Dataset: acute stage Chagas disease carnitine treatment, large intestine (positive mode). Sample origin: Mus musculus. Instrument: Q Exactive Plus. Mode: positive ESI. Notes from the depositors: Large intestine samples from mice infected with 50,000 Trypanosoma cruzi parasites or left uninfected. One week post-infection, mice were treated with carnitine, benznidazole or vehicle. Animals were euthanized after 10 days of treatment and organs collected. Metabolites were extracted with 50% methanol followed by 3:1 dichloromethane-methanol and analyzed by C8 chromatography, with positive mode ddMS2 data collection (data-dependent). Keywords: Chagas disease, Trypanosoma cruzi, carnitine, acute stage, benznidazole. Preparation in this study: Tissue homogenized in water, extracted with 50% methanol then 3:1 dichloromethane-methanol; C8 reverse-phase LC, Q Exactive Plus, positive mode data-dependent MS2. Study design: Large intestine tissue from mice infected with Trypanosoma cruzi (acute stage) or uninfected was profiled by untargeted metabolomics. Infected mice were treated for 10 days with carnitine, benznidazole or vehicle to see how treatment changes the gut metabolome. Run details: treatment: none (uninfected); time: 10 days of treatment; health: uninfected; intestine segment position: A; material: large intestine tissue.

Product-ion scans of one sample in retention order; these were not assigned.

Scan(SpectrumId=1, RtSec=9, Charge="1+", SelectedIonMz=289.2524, mz_values=[57.0705, 67.0548, 79.0548, 81.0704, 91.0545, 93.0702, 95.0859, 105.0700, 109.1012, 119.0858, 121.1012, 131.0856, 135.1165, 289.2511], intensity_values=[55, 71, 55, 94, 62, 76, 99, 100, 53, 52, 54, 52, 60, 56])

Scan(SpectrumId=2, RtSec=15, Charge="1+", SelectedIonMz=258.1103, mz_values=[60.0815, 86.0968, 104.1073, 105.1105, 124.9999, 184.0732, 258.1111], intensity_values=[7, 17, 100, 5, 22, 9, 24])

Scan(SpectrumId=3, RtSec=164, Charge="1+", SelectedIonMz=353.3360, mz_values=[85.0288, 86.0321, 285.2054, 353.3352], intensity_values=[100, 4, 4, 42])

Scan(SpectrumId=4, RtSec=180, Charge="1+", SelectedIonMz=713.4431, mz_values=[111.0417, 127.0365, 155.0680, 171.0626, 183.0999, 199.0935, 215.0894, 243.1202, 271.1514, 287.1456, 375.1993, 391.1962, 463.2516, 713.4427], intensity_values=[11, 8, 7, 5, 3, 8, 4, 5, 4, 8, 4, 3, 5, 100])

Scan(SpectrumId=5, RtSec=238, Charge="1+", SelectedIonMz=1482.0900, mz_values=[124.9998, 184.0731, 185.0766, 732.5523, 758.5666, 759.5701], intensity_values=[18, 100, 4, 3, 21, 6])

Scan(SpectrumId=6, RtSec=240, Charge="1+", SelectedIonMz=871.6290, mz_values=[71.0735, 86.0968, 98.9844, 124.9998, 184.0731, 185.0766], intensity_values=[4, 31, 4, 19, 100, 5])

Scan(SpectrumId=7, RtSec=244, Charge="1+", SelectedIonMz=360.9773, mz_values=[59.9909, 72.0813, 88.0219, 89.0257, 90.0178, 116.0529, 117.0566, 118.0487, 184.0729, 231.9704, 360.9768], intensity_values=[20, 5, 65, 4, 6, 100, 11, 7, 4, 8, 42])

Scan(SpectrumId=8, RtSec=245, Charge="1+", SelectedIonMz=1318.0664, mz_values=[95.0858, 109.1014, 146.9816, 597.4842, 721.4763, 722.4788, 780.5488, 781.5517, 782.5568], intensity_values=[8, 4, 37, 8, 26, 9, 100, 37, 7])

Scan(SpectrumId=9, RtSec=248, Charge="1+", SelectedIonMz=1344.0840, mz_values=[95.0859, 146.9816, 621.4835, 623.5005, 745.4765, 746.4785, 747.4914, 748.4965, 780.5493, 804.5485, 805.5535, 806.5643, 807.5676, 808.5762], intensity_values=[10, 52, 5, 9, 14, 9, 28, 9, 12, 35, 30, 100, 38, 10])

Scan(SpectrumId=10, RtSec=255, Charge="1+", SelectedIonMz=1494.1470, mz_values=[124.9998, 184.0732, 185.0767, 734.5681, 735.5715, 758.5668, 760.5817, 1494.1432], intensity_values=[20, 100, 5, 11, 5, 5, 7, 6])

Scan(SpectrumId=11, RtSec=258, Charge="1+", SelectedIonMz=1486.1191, mz_values=[124.9998, 146.9816, 184.0732, 185.0768, 734.5681, 735.5712, 756.5490, 760.5825, 782.5647, 783.5687], intensity_values=[20, 5, 100, 5, 16, 5, 4, 4, 8, 4])

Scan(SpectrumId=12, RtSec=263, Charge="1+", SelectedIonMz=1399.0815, mz_values=[146.9816, 184.0731, 723.4924, 724.4960, 756.5500, 773.5084, 780.5415, 781.5551, 782.5643, 783.5702, 784.5731, 808.5781, 832.5763, 833.5812], intensity_values=[57, 7, 26, 11, 6, 8, 6, 9, 100, 43, 9, 11, 19, 15])

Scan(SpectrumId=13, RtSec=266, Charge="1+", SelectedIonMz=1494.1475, mz_values=[124.9999, 184.0732, 185.0768, 734.5681, 735.5718, 760.5826, 761.5864, 1494.1449], intensity_values=[20, 100, 5, 12, 5, 10, 4, 8])

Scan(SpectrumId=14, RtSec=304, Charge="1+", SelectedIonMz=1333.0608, mz_values=[668.5937, 669.6043, 670.6099, 671.6132, 672.6210, 685.4331, 686.4365, 687.4385, 726.4630], intensity_values=[7, 3, 100, 38, 4, 84, 29, 5, 5])

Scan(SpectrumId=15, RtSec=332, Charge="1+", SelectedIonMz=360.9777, mz_values=[59.9909, 72.0812, 88.0219, 90.0175, 90.9770, 116.0529, 117.0566, 118.0487, 158.9639, 226.9514, 229.9722, 231.9704, 358.9788, 360.9767], intensity_values=[22, 6, 69, 4, 29, 100, 9, 7, 11, 7, 5, 9, 10, 46])

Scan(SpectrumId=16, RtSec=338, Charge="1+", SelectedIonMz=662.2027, mz_values=[67.0548, 184.8888, 185.8886, 186.9120, 252.8756, 320.8626, 327.0764, 388.8515, 456.8385, 465.2334, 542.2518, 543.2548, 544.2550, 662.2017], intensity_values=[4, 77, 8, 6, 27, 20, 4, 15, 9, 6, 100, 27, 7, 12])

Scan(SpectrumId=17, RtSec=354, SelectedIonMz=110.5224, mz_values=[77.9992, 78.9994, 79.9971, 86.0067, 87.0044, 88.0046, 89.0023, 96.0096, 97.0098, 98.0075], intensity_values=[57, 8, 5, 5, 100, 51, 16, 5, 13, 3])

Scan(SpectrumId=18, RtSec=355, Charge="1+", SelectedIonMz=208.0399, mz_values=[84.9601, 102.9706, 115.9641, 116.9723, 117.9595, 125.9862, 143.9967, 156.9905, 165.9908], intensity_values=[100, 4, 33, 5, 12, 27, 9, 3, 4])

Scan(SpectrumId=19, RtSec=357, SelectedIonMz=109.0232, mz_values=[72.9375, 77.0016, 77.9992, 78.9994, 86.0068, 87.0044, 88.0046, 96.0095], intensity_values=[5, 3, 52, 4, 7, 100, 16, 3])

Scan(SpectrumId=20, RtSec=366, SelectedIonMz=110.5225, mz_values=[72.9375, 77.0016, 77.9992, 78.9993, 86.0067, 87.0044, 88.0046, 89.0022, 96.0095, 97.0097], intensity_values=[3, 3, 53, 3, 6, 100, 16, 5, 5, 3])

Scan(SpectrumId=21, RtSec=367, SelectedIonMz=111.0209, mz_values=[70.0293, 72.9375, 77.9992, 87.0044, 88.0046, 89.0024, 96.0093, 97.0097], intensity_values=[4, 4, 55, 100, 15, 6, 5, 3])

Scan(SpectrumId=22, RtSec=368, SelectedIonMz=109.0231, mz_values=[72.9375, 77.9992, 86.0068, 87.0044, 88.0045, 96.0096], intensity_values=[3, 51, 5, 100, 6, 4])

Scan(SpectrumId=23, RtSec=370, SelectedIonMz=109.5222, mz_values=[72.9375, 77.9992, 86.0067, 87.0044, 88.0045, 96.0096], intensity_values=[3, 58, 5, 100, 9, 4])

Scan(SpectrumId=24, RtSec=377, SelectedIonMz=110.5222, mz_values=[72.9376, 77.9992, 86.0067, 87.0044, 88.0045, 89.0023, 96.0097], intensity_values=[4, 55, 6, 100, 16, 5, 4])

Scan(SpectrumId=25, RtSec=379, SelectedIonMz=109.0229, mz_values=[72.9377, 77.9993, 86.0068, 87.0045, 88.0045, 96.0097], intensity_values=[3, 59, 6, 100, 7, 4])

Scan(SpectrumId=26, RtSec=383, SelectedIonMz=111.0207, mz_values=[70.0292, 72.9375, 77.9992, 87.0044, 88.0046, 89.0024, 96.0093, 97.0098], intensity_values=[3, 3, 48, 100, 16, 8, 6, 4])

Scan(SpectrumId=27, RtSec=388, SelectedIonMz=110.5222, mz_values=[70.9423, 72.9374, 77.9992, 78.9994, 86.0069, 87.0044, 88.0046, 89.0023, 96.0096, 97.0098], intensity_values=[5, 4, 51, 4, 6, 100, 30, 12, 4, 6])
